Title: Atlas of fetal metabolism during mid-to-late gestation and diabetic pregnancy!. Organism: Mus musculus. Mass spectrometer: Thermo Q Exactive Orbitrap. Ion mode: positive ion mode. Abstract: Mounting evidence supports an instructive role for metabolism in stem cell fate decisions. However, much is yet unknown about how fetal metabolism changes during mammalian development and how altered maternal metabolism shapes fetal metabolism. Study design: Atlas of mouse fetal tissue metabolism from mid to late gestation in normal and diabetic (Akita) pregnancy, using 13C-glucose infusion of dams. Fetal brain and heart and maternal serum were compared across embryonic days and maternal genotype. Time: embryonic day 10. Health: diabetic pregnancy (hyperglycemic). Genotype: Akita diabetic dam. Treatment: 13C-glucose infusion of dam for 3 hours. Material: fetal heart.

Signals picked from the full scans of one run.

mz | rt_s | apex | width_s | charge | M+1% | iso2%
244.1170 | 558 | 1.8e4 | 176 | - | - | -
484.1151 | 558 | 1.6e4 | 17 | - | - | -
213.0491 | 558 | 1.4e4 | 33 | - | - | -
276.0460 | 558 | 1.4e4 | 13 | - | - | -
558.7992 | 558 | 1.4e4 | 27 | - | - | -
286.0277 | 558 | 1.3e4 | 13 | - | - | -
296.1119 | 558 | 1.3e4 | 26 | - | - | -
284.0214 | 558 | 1.2e4 | 13 | - | - | -
732.7705 | 558 | 1.2e4 | 13 | - | - | -
627.9465 | 558 | 1.1e4 | 13 | - | - | -
512.8585 | 558 | 9.6e3 | 30 | - | - | -
153.0906 | 558 | 9.0e3 | 533 | - | - | -
146.1172 | 558 | 8.8e3 | 40 | - | - | -
184.0349 | 561 | 1.3e5 | 27 | - | - | -
408.1057 | 561 | 1.1e5 | 16 | 1 | 23 | -
273.0360 | 561 | 6.5e4 | 20 | - | - | -
90.0917 | 561 | 5.8e4 | 36 | - | - | -
291.0465 | 561 | 4.6e4 | 16 | - | - | -
313.0283 | 561 | 4.1e4 | 16 | - | - | -
212.1366 | 561 | 4.1e4 | 69 | - | - | -
411.1157 | 561 | 2.6e4 | 16 | - | - | -
308.0732 | 561 | 2.3e4 | 13 | - | - | -
534.8552 | 561 | 2.3e4 | 33 | - | - | -
201.0613 | 561 | 2.1e4 | 16 | - | - | -
192.9870 | 561 | 2.1e4 | 17 | - | - | -
634.7953 | 561 | 1.6e4 | 26 | - | - | -
648.7952 | 561 | 1.5e4 | 43 | - | - | -
632.8303 | 561 | 1.3e4 | 16 | - | - | -
656.7754 | 561 | 1.2e4 | 20 | - | - | -
195.0646 | 561 | 1.2e4 | 234 | - | - | -
202.1067 | 561 | 1.1e4 | 253 | - | - | -
207.0397 | 561 | 1.1e4 | 49 | - | - | -
296.0108 | 561 | 9.1e3 | 16 | - | - | -
224.0294 | 561 | 9.0e3 | 23 | - | - | -
223.0343 | 561 | 8.7e3 | 20 | - | - | -
169.0856 | 561 | 8.2e3 | 523 | - | - | -
219.0605 | 561 | 7.8e3 | 30 | - | - | -
338.9006 | 564 | 5.5e4 | 59 | - | - | -
436.8773 | 564 | 4.4e4 | 39 | - | - | -
291.1290 | 564 | 4.3e4 | 16 | - | - | -
